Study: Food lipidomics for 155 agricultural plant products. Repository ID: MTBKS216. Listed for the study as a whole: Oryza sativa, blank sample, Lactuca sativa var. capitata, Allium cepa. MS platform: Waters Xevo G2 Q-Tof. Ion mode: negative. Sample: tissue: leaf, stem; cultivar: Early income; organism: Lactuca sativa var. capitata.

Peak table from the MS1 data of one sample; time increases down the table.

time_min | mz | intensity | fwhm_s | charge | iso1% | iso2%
3.04 | 834.520 | 2.9e2 | 2 | - | - | -
3.04 | 976.585 | 2.3e2 | 2 | - | - | -
3.04 | 840.536 | 5.2e2 | 1 | - | - | -
3.04 | 142.886 | 3.6e2 | 1 | - | - | -
3.04 | 885.554 | 3.5e2 | 3 | - | - | -
3.04 | 829.534 | 3.0e2 | 1 | - | - | -
3.04 | 201.805 | 2.1e2 | 2 | - | - | -
3.04 | 861.565 | 3.7e2 | 6 | - | - | -
3.04 | 870.556 | 2.7e2 | 5 | - | - | -
3.04 | 809.505 | 1.8e2 | 2 | - | - | -
3.04 | 943.511 | 1.8e2 | 2 | - | - | -
3.04 | 975.593 | 1.8e2 | 2 | - | - | -
3.04 | 636.381 | 1.7e2 | 2 | - | - | -
3.05 | 805.513 | 3.4e2 | 3 | - | - | -
3.05 | 107.024 | 2.5e2 | 3 | - | - | -
3.05 | 694.450 | 2.0e2 | 3 | - | - | -
3.05 | 830.507 | 1.6e2 | 2 | - | - | -
3.06 | 841.539 | 2.7e2 | 4 | - | - | -
3.06 | 981.558 | 1.9e2 | 1 | - | - | -
3.06 | 913.609 | 1.9e2 | 2 | - | - | -
3.06 | 180.840 | 6.9e2 | 6 | - | - | -
3.06 | 760.486 | 2.8e2 | 3 | - | - | -
3.06 | 926.533 | 2.4e2 | 3 | - | - | -
3.06 | 884.591 | 2.0e2 | 3 | - | - | -
3.06 | 210.950 | 1.9e2 | 3 | - | - | -
3.06 | 1029.573 | 1.6e2 | 5 | - | - | -
3.07 | 998.590 | 1.9e2 | 1 | - | - | -
3.07 | 820.536 | 1.6e2 | 3 | - | - | -
3.08 | 824.550 | 5.7e2 | 3 | - | - | -
3.08 | 844.567 | 4.8e2 | 4 | - | - | -
3.08 | 999.588 | 4.5e2 | 4 | - | - | -
3.08 | 945.579 | 2.4e2 | 3 | - | - | -
3.08 | 793.483 | 1.8e2 | 5 | - | - | -
3.09 | 866.599 | 5.7e2 | 4 | - | - | -
3.10 | 946.599 | 6.8e2 | 5 | - | - | -
3.10 | 320.721 | 2.0e2 | 4 | - | - | -
3.10 | 148.050 | 2.5e2 | 3 | - | - | -
3.10 | 849.498 | 1.8e2 | 3 | - | - | -
3.11 | 825.525 | 3.5e2 | 6 | - | - | -
3.11 | 830.510 | 2.3e2 | 3 | - | - | -
3.12 | 805.519 | 6.3e2 | 3 | - | - | -
3.12 | 1003.633 | 3.8e2 | 2 | - | - | -
3.12 | 884.600 | 3.4e2 | 2 | - | - | -
3.12 | 827.511 | 3.3e2 | 3 | - | - | -
3.12 | 829.497 | 1.8e2 | 3 | - | - | -
3.12 | 671.464 | 6.7e2 | 12 | - | - | -
3.12 | 734.470 | 4.2e2 | 1 | - | - | -
3.12 | 807.533 | 4.0e2 | 2 | - | - | -
3.12 | 1098.648 | 3.7e2 | 4 | 1 | 31 | -
3.12 | 813.472 | 2.6e2 | 4 | - | - | -
3.12 | 669.458 | 2.6e2 | 4 | - | - | -
3.12 | 794.494 | 1.8e2 | 2 | - | - | -
3.12 | 123.056 | 1.6e2 | 3 | - | - | -
3.13 | 621.431 | 6.5e2 | 2 | - | - | -
3.13 | 825.452 | 5.0e2 | 2 | - | - | -
3.13 | 693.454 | 4.4e2 | 8 | - | - | -
3.13 | 793.503 | 2.3e2 | 2 | - | - | -
3.13 | 134.034 | 2.3e2 | 5 | - | - | -
3.13 | 182.839 | 2.2e2 | 3 | - | - | -
3.13 | 221.836 | 2.0e2 | 2 | - | - | -
3.13 | 1048.631 | 3.6e2 | 2 | - | - | -
3.13 | 806.526 | 3.4e2 | 3 | - | - | -
3.13 | 759.474 | 2.1e2 | 1 | - | - | -
3.13 | 1133.600 | 6.8e2 | 2 | - | - | -
3.13 | 956.526 | 1.8e2 | 1 | - | - | -
3.14 | 1071.629 | 3.4e2 | 3 | - | - | -
3.14 | 735.271 | 2.9e2 | 1 | - | - | -
3.14 | 946.617 | 5.1e2 | 2 | - | - | -
3.14 | 610.388 | 4.9e2 | 3 | - | - | -
3.14 | 887.498 | 2.3e2 | 3 | - | - | -
3.15 | 611.388 | 6.9e2 | 3 | - | - | -
3.15 | 195.810 | 6.0e2 | 3 | - | - | -
3.15 | 855.536 | 4.1e2 | 2 | - | - | -
3.15 | 926.584 | 1.8e2 | 4 | - | - | -
3.15 | 136.049 | 1.6e2 | 3 | - | - | -
3.15 | 1048.653 | 2.7e2 | 2 | - | - | -
3.15 | 160.841 | 2.2e2 | 4 | - | - | -
3.15 | 670.459 | 1.8e2 | 1 | - | - | -
3.16 | 822.532 | 6.8e2 | 4 | 1 | 62 | -
3.16 | 696.452 | 3.7e2 | 5 | - | - | -
3.16 | 672.474 | 2.2e2 | 6 | - | - | -
3.19 | 965.345 | 1.8e2 | 3 | - | - | -
3.20 | 144.880 | 3.2e2 | 7 | - | - | -
3.22 | 906.472 | 2.4e2 | 5 | - | - | -
3.23 | 853.501 | 3.6e2 | 5 | 1 | 76 | -
3.23 | 872.566 | 3.4e2 | 3 | - | - | -
3.23 | 843.606 | 1.8e2 | 4 | - | - | -
3.23 | 884.557 | 1.7e2 | 7 | - | - | -
3.24 | 106.038 | 2.4e2 | 4 | - | - | -
3.25 | 812.520 | 2.8e2 | 6 | - | - | -
3.26 | 695.471 | 6.6e2 | 6 | - | - | -
3.26 | 788.469 | 5.9e2 | 5 | - | - | -
3.26 | 624.415 | 2.2e2 | 3 | - | - | -
3.26 | 485.288 | 1.9e2 | 4 | - | - | -
3.27 | 800.543 | 3.8e2 | 8 | - | - | -
3.27 | 694.472 | 1.6e2 | 10 | - | - | -
3.29 | 197.808 | 5.1e2 | 4 | - | - | -
3.29 | 861.563 | 4.6e2 | 3 | - | - | -
3.29 | 127.049 | 1.8e2 | 8 | - | - | -
3.29 | 957.351 | 1.8e2 | 5 | - | - | -
3.30 | 611.393 | 7.0e2 | 5 | - | - | -
3.30 | 636.404 | 3.2e2 | 5 | - | - | -
3.32 | 109.040 | 6.8e2 | 11 | - | - | -
3.32 | 929.595 | 3.0e2 | 6 | - | - | -
3.33 | 829.500 | 6.4e2 | 2 | - | - | -
3.33 | 787.509 | 4.8e2 | 4 | - | - | -
3.33 | 696.479 | 3.0e2 | 13 | - | - | -
3.33 | 144.880 | 1.9e2 | 4 | - | - | -
3.34 | 180.840 | 6.5e2 | 13 | - | - | -
3.34 | 633.437 | 6.4e2 | 7 | - | - | -
3.34 | 197.805 | 4.6e2 | 5 | - | - | -
3.34 | 612.404 | 3.9e2 | 3 | - | - | -
3.34 | 737.479 | 3.8e2 | 2 | - | - | -
3.34 | 715.446 | 3.6e2 | 6 | - | - | -
3.34 | 219.847 | 3.6e2 | 4 | - | - | -
3.34 | 928.574 | 3.1e2 | 6 | - | - | -
3.34 | 672.457 | 1.9e2 | 7 | - | - | -
3.34 | 955.422 | 1.7e2 | 3 | - | - | -
3.35 | 284.264 | 2.4e2 | 2 | - | - | -
3.35 | 848.573 | 2.3e2 | 5 | - | - | -
3.36 | 979.581 | 2.9e2 | 5 | - | - | -
3.36 | 636.467 | 2.0e2 | 5 | - | - | -
3.38 | 771.528 | 6.2e2 | 5 | - | - | -
3.38 | 980.432 | 1.9e2 | 4 | - | - | -
3.39 | 370.303 | 3.6e2 | 3 | - | - | -
3.39 | 798.504 | 1.6e2 | 8 | - | - | -
3.39 | 838.517 | 1.6e2 | 4 | - | - | -
3.41 | 790.483 | 6.9e2 | 5 | - | - | -
3.42 | 148.054 | 2.3e2 | 6 | - | - | -
3.43 | 693.455 | 4.8e2 | 4 | - | - | -
3.43 | 696.470 | 4.0e2 | 11 | - | - | -
3.43 | 638.421 | 2.5e2 | 6 | - | - | -
3.45 | 999.563 | 5.8e2 | 4 | 1 | 74 | -
3.46 | 832.514 | 5.4e2 | 2 | - | - | -
3.46 | 672.476 | 4.9e2 | 4 | - | - | -
3.46 | 320.723 | 2.0e2 | 4 | - | - | -
3.47 | 123.057 | 2.9e2 | 6 | - | - | -
3.55 | 1033.549 | 3.9e2 | 8 | - | - | -
3.62 | 885.350 | 5.8e2 | 10 | - | - | -
3.62 | 144.882 | 3.8e2 | 12 | - | - | -
3.62 | 747.506 | 2.7e2 | 16 | - | - | -
3.63 | 669.448 | 2.6e2 | 18 | - | - | -
3.66 | 1515.004 | 3.1e2 | 6 | - | - | -
3.69 | 798.529 | 7.1e2 | 8 | - | - | -
3.73 | 144.886 | 2.3e2 | 11 | - | - | -
3.76 | 816.536 | 6.1e2 | 5 | - | - | -
3.76 | 862.558 | 4.2e2 | 8 | - | - | -
3.79 | 969.518 | 2.5e2 | 8 | - | - | -
3.82 | 1495.040 | 6.3e2 | 11 | - | - | -
3.89 | 1470.027 | 2.9e2 | 16 | - | - | -
3.92 | 180.841 | 6.0e2 | 10 | - | - | -
3.92 | 178.846 | 5.0e2 | 20 | - | - | -
3.92 | 758.490 | 3.3e2 | 12 | - | - | -
3.96 | 1503.065 | 2.5e2 | 14 | - | - | -
3.99 | 1465.037 | 6.1e2 | 15 | - | - | -
3.99 | 1487.026 | 3.0e2 | 12 | - | - | -
3.99 | 1407.990 | 2.8e2 | 12 | - | - | -
4.02 | 840.582 | 4.5e2 | 12 | - | - | -
4.02 | 770.531 | 2.1e2 | 6 | - | - | -
4.06 | 1461.021 | 6.0e2 | 7 | - | - | -
4.06 | 1320.033 | 3.3e2 | 12 | - | - | -
4.09 | 1004.620 | 5.2e2 | 7 | - | - | -
4.09 | 142.885 | 2.7e2 | 15 | - | - | -
4.11 | 794.543 | 4.3e2 | 6 | - | - | -
4.14 | 695.451 | 1.6e2 | 9 | - | - | -
4.15 | 1584.114 | 4.5e2 | 6 | - | - | -
4.18 | 661.477 | 6.3e2 | 6 | - | - | -
4.18 | 1441.050 | 1.9e2 | 12 | - | - | -
4.18 | 866.598 | 1.7e2 | 15 | - | - | -
4.20 | 728.530 | 3.7e2 | 5 | - | - | -
4.20 | 180.836 | 2.8e2 | 8 | - | - | -
4.24 | 975.632 | 7.0e2 | 7 | - | - | -
4.24 | 1498.072 | 6.1e2 | 7 | 1 | 70 | -
4.24 | 951.494 | 4.0e2 | 7 | - | - | -
4.24 | 863.577 | 2.1e2 | 5 | - | - | -
4.24 | 852.576 | 1.9e2 | 8 | - | - | -
4.27 | 1587.135 | 4.0e2 | 9 | - | - | -
4.27 | 770.549 | 3.8e2 | 7 | - | - | -
4.30 | 1001.653 | 5.0e2 | 10 | - | - | -
4.30 | 1588.118 | 2.9e2 | 6 | - | - | -
4.32 | 984.505 | 4.2e2 | 7 | - | - | -
4.34 | 917.610 | 6.6e2 | 7 | - | - | -
4.34 | 144.882 | 5.0e2 | 7 | - | - | -
4.34 | 811.559 | 5.0e2 | 13 | 1 | 44 | -
4.34 | 693.452 | 4.0e2 | 13 | - | - | -
4.34 | 793.527 | 3.7e2 | 11 | - | - | -
4.34 | 743.481 | 2.8e2 | 11 | - | - | -
4.34 | 979.593 | 2.3e2 | 7 | - | - | -
4.35 | 1468.069 | 6.7e2 | 9 | - | - | -
4.35 | 856.600 | 3.7e2 | 8 | - | - | -
4.35 | 768.559 | 3.6e2 | 6 | - | - | -
4.35 | 917.543 | 1.9e2 | 7 | - | - | -
4.37 | 832.623 | 5.2e2 | 4 | 1 | 69 | -
4.37 | 106.043 | 1.8e2 | 9 | - | - | -
4.37 | 797.566 | 1.7e2 | 8 | - | - | -
4.39 | 851.523 | 6.8e2 | 5 | - | - | -
4.40 | 617.510 | 6.7e2 | 5 | - | - | -
4.40 | 813.569 | 6.6e2 | 3 | - | - | -
4.40 | 728.529 | 6.3e2 | 4 | - | - | -
4.40 | 786.607 | 3.8e2 | 5 | - | - | -
4.40 | 1113.758 | 3.7e2 | 4 | - | - | -
4.40 | 142.881 | 2.9e2 | 14 | - | - | -
4.40 | 944.640 | 2.8e2 | 8 | - | - | -
4.41 | 980.628 | 4.1e2 | 5 | - | - | -
4.42 | 1594.992 | 3.3e2 | 6 | - | - | -
4.42 | 1003.650 | 3.3e2 | 6 | - | - | -
4.45 | 320.719 | 2.4e2 | 15 | - | - | -
4.45 | 322.715 | 2.2e2 | 14 | - | - | -
4.48 | 1093.392 | 4.0e2 | 6 | - | - | -
4.51 | 1058.563 | 5.3e2 | 7 | - | - | -
4.51 | 1004.465 | 3.6e2 | 10 | - | - | -
4.51 | 975.517 | 3.5e2 | 6 | - | - | -
4.53 | 1002.548 | 5.5e2 | 7 | - | - | -
4.53 | 1009.527 | 2.8e2 | 6 | - | - | -
4.53 | 1051.547 | 1.6e2 | 6 | - | - | -
4.55 | 180.836 | 6.7e2 | 14 | - | - | -
4.55 | 713.523 | 2.7e2 | 10 | - | - | -
4.55 | 137.010 | 1.6e2 | 12 | - | - | -
4.56 | 815.551 | 5.3e2 | 13 | - | - | -
4.56 | 1565.167 | 3.3e2 | 4 | - | - | -
4.56 | 1028.521 | 1.6e2 | 14 | - | - | -
4.57 | 144.879 | 2.8e2 | 6 | - | - | -
4.57 | 836.606 | 2.2e2 | 4 | - | - | -
4.57 | 1015.534 | 2.1e2 | 11 | - | - | -
4.59 | 693.463 | 6.4e2 | 7 | - | - | -
4.59 | 807.584 | 3.0e2 | 7 | - | - | -
4.59 | 1591.175 | 1.8e2 | 8 | - | - | -
4.60 | 873.555 | 3.8e2 | 5 | - | - | -
4.62 | 882.551 | 5.3e2 | 10 | 1 | 51 | -
4.62 | 1015.664 | 4.8e2 | 4 | - | - | -
4.62 | 821.577 | 4.8e2 | 5 | - | - | -
4.62 | 812.548 | 4.1e2 | 3 | - | - | -
4.62 | 898.580 | 3.7e2 | 10 | - | - | -
4.62 | 800.547 | 3.1e2 | 5 | - | - | -
4.62 | 846.636 | 2.8e2 | 6 | - | - | -
4.62 | 1502.138 | 2.5e2 | 3 | - | - | -
4.62 | 838.566 | 1.8e2 | 6 | - | - | -
4.62 | 853.590 | 1.8e2 | 6 | - | - | -
4.63 | 585.528 | 3.0e2 | 4 | - | - | -
4.63 | 833.596 | 2.4e2 | 8 | - | - | -
4.63 | 868.613 | 2.0e2 | 7 | 1 | 78 | -
4.63 | 816.588 | 6.7e2 | 2 | - | - | -
4.63 | 814.559 | 3.8e2 | 6 | - | - | -
4.63 | 848.608 | 2.7e2 | 5 | - | - | -
4.64 | 873.599 | 5.0e2 | 5 | - | - | -
4.64 | 755.568 | 3.5e2 | 6 | - | - | -
4.64 | 717.530 | 2.1e2 | 5 | - | - | -
4.65 | 842.587 | 2.8e2 | 3 | - | - | -
4.65 | 485.287 | 2.8e2 | 6 | - | - | -
4.65 | 685.481 | 2.7e2 | 6 | - | - | -
4.67 | 574.492 | 3.4e2 | 5 | - | - | -
4.67 | 854.551 | 3.3e2 | 5 | - | - | -
4.67 | 485.279 | 2.6e2 | 6 | - | - | -
4.67 | 1014.550 | 2.1e2 | 5 | - | - | -
4.68 | 857.609 | 5.4e2 | 11 | - | - | -
4.68 | 571.497 | 5.0e2 | 4 | - | - | -
4.68 | 693.449 | 4.1e2 | 4 | - | - | -
4.68 | 844.599 | 2.4e2 | 6 | - | - | -
4.69 | 820.562 | 6.3e2 | 7 | 1 | 71 | -
4.70 | 819.571 | 5.2e2 | 6 | - | - | -
4.70 | 709.469 | 2.4e2 | 5 | - | - | -
4.70 | 1025.550 | 2.1e2 | 8 | - | - | -
4.70 | 994.658 | 1.7e2 | 3 | - | - | -
4.71 | 1273.871 | 4.8e2 | 3 | 1 | 106 | -
4.71 | 858.620 | 4.7e2 | 8 | 1 | 52 | 59
4.71 | 169.872 | 2.3e2 | 4 | - | - | -
4.71 | 142.882 | 2.0e2 | 14 | - | - | -
4.71 | 997.718 | 1.7e2 | 3 | - | - | -
4.72 | 624.560 | 6.7e2 | 4 | - | - | -
4.72 | 993.520 | 4.7e2 | 2 | - | - | -
4.73 | 1019.529 | 5.0e2 | 2 | - | - | -
4.73 | 195.810 | 3.8e2 | 2 | - | - | -
4.73 | 800.554 | 3.8e2 | 4 | - | - | -
4.73 | 967.542 | 3.3e2 | 8 | - | - | -
4.73 | 824.541 | 3.2e2 | 12 | - | - | -
4.73 | 1018.535 | 3.0e2 | 2 | - | - | -
4.73 | 663.540 | 2.9e2 | 5 | - | - | -
4.73 | 1015.541 | 2.3e2 | 7 | - | - | -
4.73 | 1021.694 | 2.2e2 | 2 | - | - | -
4.73 | 1035.544 | 1.9e2 | 4 | - | - | -
4.73 | 840.562 | 1.9e2 | 3 | - | - | -
4.74 | 965.536 | 5.2e2 | 4 | - | - | -
4.74 | 197.807 | 4.2e2 | 4 | - | - | -
4.74 | 669.454 | 3.4e2 | 3 | - | - | -
4.74 | 1023.579 | 2.1e2 | 5 | - | - | -
4.74 | 1021.509 | 1.9e2 | 4 | - | - | -
4.75 | 844.581 | 6.8e2 | 11 | - | - | -
4.75 | 821.576 | 4.4e2 | 9 | - | - | -
4.75 | 820.549 | 3.3e2 | 8 | - | - | -
4.75 | 144.882 | 2.9e2 | 7 | - | - | -
4.76 | 769.573 | 2.8e2 | 5 | - | - | -
4.77 | 714.507 | 1.6e2 | 10 | - | - | -
4.79 | 956.510 | 1.9e2 | 7 | - | - | -
4.81 | 954.652 | 5.1e2 | 7 | - | - | -
4.81 | 884.650 | 3.8e2 | 7 | - | - | -
4.81 | 995.481 | 3.3e2 | 7 | - | - | -
4.81 | 997.521 | 2.9e2 | 8 | - | - | -
4.86 | 938.616 | 3.7e2 | 7 | - | - | -
4.87 | 914.608 | 3.8e2 | 7 | - | - | -
4.87 | 697.480 | 2.8e2 | 9 | - | - | -
4.87 | 686.550 | 2.6e2 | 3 | - | - | -
4.87 | 933.504 | 1.8e2 | 3 | - | - | -
4.87 | 651.474 | 6.0e2 | 2 | - | - | -
4.87 | 819.547 | 4.4e2 | 7 | - | - | -
4.87 | 854.617 | 4.3e2 | 6 | - | - | -
4.87 | 806.579 | 4.0e2 | 4 | - | - | -
4.87 | 137.009 | 3.0e2 | 2 | - | - | -
4.87 | 162.839 | 2.3e2 | 6 | - | - | -
4.87 | 673.471 | 2.2e2 | 8 | - | - | -
4.87 | 996.528 | 2.0e2 | 2 | - | - | -
4.87 | 1009.645 | 1.7e2 | 1 | - | - | -
4.87 | 148.050 | 1.6e2 | 3 | - | - | -
4.88 | 824.555 | 6.0e2 | 3 | - | - | -
4.88 | 679.481 | 5.7e2 | 7 | 1 | 41 | -
4.88 | 832.602 | 5.1e2 | 9 | - | - | -
4.88 | 856.603 | 4.9e2 | 2 | - | - | -
4.88 | 669.447 | 4.9e2 | 8 | - | - | -
4.88 | 880.642 | 4.0e2 | 4 | - | - | -
4.88 | 696.471 | 2.9e2 | 3 | - | - | -
4.88 | 696.461 | 5.2e2 | 3 | - | - | -
4.88 | 670.454 | 4.4e2 | 3 | - | - | -
4.88 | 652.486 | 2.8e2 | 4 | - | - | -
4.88 | 819.535 | 2.5e2 | 1 | - | - | -
4.88 | 843.574 | 2.4e2 | 3 | - | - | -
4.88 | 826.552 | 7.0e2 | 4 | - | - | -
4.88 | 814.554 | 5.3e2 | 2 | - | - | -
4.88 | 840.575 | 5.1e2 | 5 | 1 | 46 | -
4.88 | 689.565 | 4.8e2 | 1 | - | - | -
4.88 | 948.596 | 3.6e2 | 2 | - | - | -
4.89 | 803.572 | 5.7e2 | 5 | - | - | -
4.89 | 847.583 | 3.2e2 | 2 | - | - | -
4.89 | 940.539 | 2.0e2 | 3 | - | - | -
4.89 | 662.559 | 4.5e2 | 2 | - | - | -
4.90 | 693.454 | 6.6e2 | 5 | - | - | -
4.90 | 975.535 | 3.8e2 | 4 | - | - | -
4.90 | 1004.511 | 2.7e2 | 3 | - | - | -
4.90 | 882.561 | 2.5e2 | 2 | - | - | -
4.91 | 925.491 | 7.0e2 | 4 | - | - | -
4.91 | 814.561 | 5.1e2 | 4 | - | - | -
4.91 | 696.486 | 3.3e2 | 4 | - | - | -
4.91 | 199.806 | 3.2e2 | 5 | - | - | -
4.91 | 857.616 | 3.0e2 | 2 | - | - | -
4.91 | 947.591 | 2.7e2 | 6 | - | - | -
4.91 | 835.639 | 1.9e2 | 3 | - | - | -
4.91 | 142.880 | 1.8e2 | 5 | - | - | -
4.91 | 845.667 | 3.5e2 | 4 | - | - | -
4.91 | 825.561 | 3.4e2 | 3 | - | - | -
4.91 | 187.944 | 2.3e2 | 3 | - | - | -
4.91 | 1019.536 | 2.1e2 | 4 | - | - | -
4.91 | 1006.552 | 1.6e2 | 3 | - | - | -
4.92 | 195.811 | 5.7e2 | 6 | - | - | -
4.92 | 912.670 | 5.2e2 | 6 | - | - | -
4.92 | 927.494 | 5.0e2 | 3 | - | - | -
4.92 | 939.514 | 4.6e2 | 4 | - | - | -
4.92 | 821.558 | 3.6e2 | 3 | - | - | -
4.92 | 901.578 | 1.7e2 | 3 | - | - | -
4.93 | 654.573 | 5.4e2 | 6 | - | - | -
4.93 | 973.541 | 3.3e2 | 4 | - | - | -
4.93 | 860.607 | 1.9e2 | 3 | - | - | -
4.93 | 965.531 | 1.6e2 | 5 | - | - | -
4.94 | 844.652 | 5.1e2 | 3 | 1 | 58 | -
4.94 | 928.661 | 3.9e2 | 3 | - | - | -
4.94 | 976.534 | 3.6e2 | 4 | - | - | -
4.94 | 742.539 | 1.7e2 | 4 | - | - | -
4.95 | 913.670 | 2.9e2 | 3 | - | - | -
4.95 | 644.536 | 2.6e2 | 4 | - | - | -
4.95 | 816.538 | 2.2e2 | 4 | - | - | -
4.96 | 693.443 | 6.5e2 | 5 | - | - | -
4.96 | 655.576 | 3.5e2 | 3 | - | - | -
4.96 | 824.563 | 2.9e2 | 5 | - | - | -
4.96 | 381.371 | 2.1e2 | 4 | - | - | -
4.96 | 672.468 | 5.1e2 | 10 | - | - | -
4.96 | 812.536 | 2.0e2 | 2 | - | - | -
4.96 | 988.538 | 2.0e2 | 3 | - | - | -
4.96 | 322.718 | 1.6e2 | 4 | - | - | -
4.97 | 674.550 | 5.8e2 | 2 | 1 | 63 | -
4.97 | 197.806 | 5.1e2 | 8 | - | - | -
4.97 | 698.496 | 1.6e2 | 3 | - | - | -
4.97 | 870.667 | 1.6e2 | 3 | - | - | -
4.97 | 954.508 | 6.6e2 | 6 | - | - | -
4.97 | 974.707 | 4.0e2 | 3 | - | - | -
4.97 | 685.472 | 2.0e2 | 4 | - | - | -
4.98 | 533.456 | 3.0e2 | 2 | - | - | -
4.98 | 849.614 | 2.9e2 | 2 | - | - | -
4.98 | 768.550 | 4.4e2 | 3 | - | - | -
4.98 | 701.566 | 4.2e2 | 5 | - | - | -
4.98 | 884.589 | 3.8e2 | 2 | - | - | -
4.98 | 858.619 | 2.7e2 | 3 | - | - | -
4.98 | 714.511 | 2.5e2 | 4 | - | - | -
4.98 | 691.440 | 1.7e2 | 2 | - | - | -
4.99 | 849.601 | 4.0e2 | 5 | - | - | -
4.99 | 805.592 | 3.9e2 | 1 | 1 | 38 | -
4.99 | 1022.521 | 1.8e2 | 3 | - | - | -
4.99 | 831.599 | 5.1e2 | 4 | - | - | -
4.99 | 144.880 | 3.4e2 | 3 | - | - | -
4.99 | 106.041 | 2.5e2 | 7 | - | - | -
5.00 | 956.521 | 5.2e2 | 2 | - | - | -
5.00 | 745.504 | 2.2e2 | 2 | - | - | -
5.00 | 670.461 | 1.9e2 | 3 | - | - | -
5.00 | 672.463 | 4.8e2 | 3 | - | - | -
